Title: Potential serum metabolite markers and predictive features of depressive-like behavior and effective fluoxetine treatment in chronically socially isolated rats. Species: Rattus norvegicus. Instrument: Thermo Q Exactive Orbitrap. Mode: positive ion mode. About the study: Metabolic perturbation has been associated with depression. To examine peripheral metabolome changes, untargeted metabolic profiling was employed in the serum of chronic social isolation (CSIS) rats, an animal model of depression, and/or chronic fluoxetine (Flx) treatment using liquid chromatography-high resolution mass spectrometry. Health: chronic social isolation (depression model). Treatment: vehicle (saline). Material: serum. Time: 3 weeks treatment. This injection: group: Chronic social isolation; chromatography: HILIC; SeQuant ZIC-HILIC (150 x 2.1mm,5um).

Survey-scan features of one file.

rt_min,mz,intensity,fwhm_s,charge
19.71,285.0875,3.1e5,13,1
19.71,60.0446,2.8e5,46,-
19.71,102.0548,2.7e5,133,-
19.71,134.0686,1.0e5,17,-
19.71,83.0687,7.5e4,33,-
19.71,68.0495,7.0e4,17,-
19.71,209.1379,4.8e4,408,-
19.71,126.0911,3.7e4,129,-
19.71,95.0568,3.1e4,16,-
19.71,161.1281,2.9e4,23,-
19.71,144.1381,2.3e4,348,-
19.71,242.9248,2.2e4,329,-
19.71,119.0602,2.1e4,302,-
19.71,108.0573,2.0e4,176,-
19.77,188.1754,1.1e6,16,1
19.77,84.0573,4.4e5,106,-
19.77,83.0578,3.6e5,20,-
19.77,112.0833,3.1e5,17,-
19.77,215.0347,2.6e5,23,-
19.77,217.0329,1.2e5,23,-
19.77,212.1488,8.1e4,532,-
19.77,112.0931,6.5e4,17,-
19.77,112.0796,5.0e4,17,-
19.77,83.0802,4.7e4,36,-
19.77,95.0632,3.0e4,30,-
19.77,82.0525,2.9e4,109,-
19.82,90.0548,7.1e5,76,-
19.82,112.0755,4.2e4,226,-
19.82,167.0893,1.9e4,20,-
19.88,134.0632,4.0e4,475,-
19.88,100.0786,2.6e4,33,-
19.93,103.1227,1.2e5,16,-
19.93,240.2066,3.0e4,17,-
19.93,164.1067,2.6e4,475,-
19.93,167.0036,2.4e4,26,-
19.93,133.0632,2.1e4,146,-
19.99,159.1489,2.0e5,17,-
20.04,83.0576,3.2e5,36,-
20.04,122.5469,2.8e5,17,-
20.04,138.0911,5.7e4,525,-
20.04,227.0446,2.3e4,60,-
20.04,238.0820,1.8e4,33,-
20.10,139.0177,1.4e6,40,1
20.10,132.1017,6.8e5,30,-
20.10,222.0546,2.4e5,33,-
20.10,171.0053,1.9e5,40,-
20.10,227.0334,1.8e5,33,-
20.10,180.0441,1.7e5,36,-
20.10,193.9734,1.7e5,46,-
20.10,97.9911,1.7e5,33,-
20.10,296.9699,1.5e5,27,-
20.10,213.0179,1.1e5,36,-
20.10,186.0183,1.1e5,53,-
20.10,174.1598,1.0e5,20,-
20.10,185.0233,7.2e4,36,-
20.10,255.9434,6.7e4,27,-
20.10,84.9591,5.9e4,36,-
20.10,168.0098,5.7e4,43,-
20.10,299.9697,5.4e4,30,-
20.10,340.9960,4.4e4,36,-
20.10,143.9966,4.4e4,36,-
20.10,225.0290,4.2e4,60,-
20.10,212.0318,3.7e4,43,-
20.10,143.0106,3.6e4,30,-
20.10,200.0226,3.4e4,50,-
20.10,125.9815,3.4e4,30,-
20.10,241.0491,3.1e4,43,-
20.10,264.9601,3.0e4,76,-
20.10,370.9564,3.0e4,37,-
20.10,112.1118,2.9e4,93,-
20.10,155.0812,2.9e4,319,-
20.10,269.9591,2.7e4,16,-
20.10,326.9302,2.6e4,36,-
20.10,237.9993,2.4e4,66,-
20.10,200.0339,2.4e4,46,-
20.10,323.9307,2.3e4,36,-
20.10,198.0102,2.0e4,53,-
20.10,175.0024,1.8e4,20,-
20.15,125.9857,6.1e5,43,1
20.15,102.0337,2.9e5,33,-
20.15,129.1384,2.1e5,20,-
20.15,140.0013,1.7e5,40,-
20.15,186.0070,6.9e4,46,-
20.15,167.0052,5.8e4,33,-
20.15,167.0068,5.1e4,37,-
20.15,310.9856,3.6e4,23,-
20.15,123.0488,2.9e4,50,-
20.15,102.5353,2.8e4,37,-
20.15,157.1332,2.3e4,133,-
20.21,142.0972,3.5e4,20,-
20.21,154.0047,1.9e4,33,-
20.21,165.0099,1.8e4,186,-
20.26,184.0026,2.5e4,50,-
20.26,234.9496,1.7e4,43,-
20.32,74.0600,4.6e5,50,-
20.32,141.1132,2.6e5,27,-
20.32,124.0391,2.1e5,334,-
20.32,240.1055,5.5e4,179,-
20.32,249.1551,4.2e4,13,-
20.32,81.5201,2.4e4,30,-
20.32,101.0610,2.3e4,89,-
20.37,114.0660,4.3e5,33,-
20.37,103.1228,2.9e5,17,-
20.37,120.0653,1.2e5,133,-
20.37,220.9341,4.9e4,116,-
20.37,312.9423,3.8e4,46,-
20.37,100.0721,3.4e4,103,-
20.37,181.0388,1.9e4,40,-
20.37,136.0480,1.9e4,63,-
20.43,163.1326,2.4e4,322,-
20.43,124.0824,2.0e4,462,-
20.43,223.0579,1.8e4,27,-
20.43,168.0765,1.7e4,53,-
20.48,103.0581,2.0e4,179,-
20.54,332.9472,2.7e4,146,-
20.59,83.0683,4.5e4,27,-
20.65,104.1068,1.2e6,93,-
20.65,61.0286,2.1e5,66,-
20.65,189.0729,7.2e4,86,-
20.65,413.2652,4.0e4,93,-
20.65,288.9211,2.5e4,83,-
20.65,188.1278,2.5e4,372,-
20.65,202.1433,1.9e4,189,-
20.70,88.0755,1.5e6,37,-
20.70,84.0806,9.6e5,390,-
20.70,64.0159,7.7e5,149,-
20.70,132.1017,6.6e5,27,-
20.70,60.0446,2.7e5,193,-
20.70,151.0962,2.6e5,571,-
20.70,96.0442,2.3e5,565,-
20.70,226.9510,1.1e5,408,-
20.70,391.2834,5.3e4,522,-
20.70,236.0832,3.5e4,541,-
20.70,116.0799,3.4e4,405,-
20.70,394.2997,2.6e4,203,-
20.70,222.1484,2.4e4,338,-
20.70,172.0577,2.0e4,67,-
20.70,242.1022,2.0e4,236,-
20.70,406.3280,1.9e4,67,-
20.70,372.3179,1.7e4,110,-
20.76,274.1390,7.8e4,27,-
20.76,83.0804,3.8e4,57,-
20.76,74.0984,2.1e4,63,-
20.81,189.1707,4.1e4,13,-
20.87,158.1537,4.3e4,474,-
20.87,150.0548,2.2e4,356,-
20.87,108.0573,2.0e4,319,-
20.87,204.1227,1.8e4,63,-
20.93,118.0860,1.1e6,27,-
20.93,90.0548,5.3e5,23,-
20.93,195.1224,3.2e5,813,-
20.93,124.0391,2.1e5,90,-
20.93,393.2965,8.2e4,100,-
20.93,174.0815,2.4e4,232,-
20.93,140.0815,2.0e4,60,-
20.98,127.0500,2.1e4,375,-
20.98,151.0802,1.9e4,312,-
21.04,218.1608,4.6e4,17,-
21.09,114.0548,1.9e5,20,-
21.09,100.0783,5.4e4,27,-
21.09,74.0942,2.5e4,329,-
21.15,90.0548,4.6e5,10,-
21.15,114.0911,3.5e5,60,1
21.15,139.0176,2.6e5,56,-
21.15,213.1594,3.2e4,428,-
21.15,202.1222,3.1e4,123,-
21.15,147.9834,2.3e4,302,-
21.15,144.0475,1.8e4,27,-
21.21,144.9819,8.4e5,219,-
21.21,224.0832,7.6e5,515,-
21.21,123.0551,7.6e5,113,-
21.21,61.0398,6.2e5,441,-
21.21,171.1489,5.2e5,786,-
21.21,74.0600,4.6e5,146,-
21.21,173.0782,3.4e5,455,-
21.21,141.1132,2.8e5,23,-
21.21,88.1119,2.1e5,555,1
21.21,102.1276,1.6e5,959,-
21.21,146.1649,1.5e5,438,-
21.21,160.1806,1.3e5,332,-
21.21,128.1067,1.2e5,86,-
21.21,127.0121,9.5e4,428,-
21.21,89.0789,7.7e4,568,-
21.21,122.0790,6.8e4,588,-
21.21,101.0725,4.0e4,40,-
21.21,146.0598,3.2e4,33,-
21.21,83.0401,3.2e4,73,-
21.21,215.1249,3.0e4,212,-
21.21,304.1745,2.0e4,275,-
21.21,210.1120,1.8e4,83,-
21.26,84.0572,3.8e5,40,-
21.26,102.0548,2.9e5,20,-
21.26,181.0589,4.8e4,431,-
21.26,132.0029,3.0e4,63,-
21.26,352.3200,2.3e4,339,-
21.26,170.0961,2.2e4,286,-
21.26,300.2007,1.8e4,113,-
21.32,118.1224,1.8e4,206,-
21.37,173.1282,2.2e4,199,-
21.37,259.0895,2.0e4,136,-
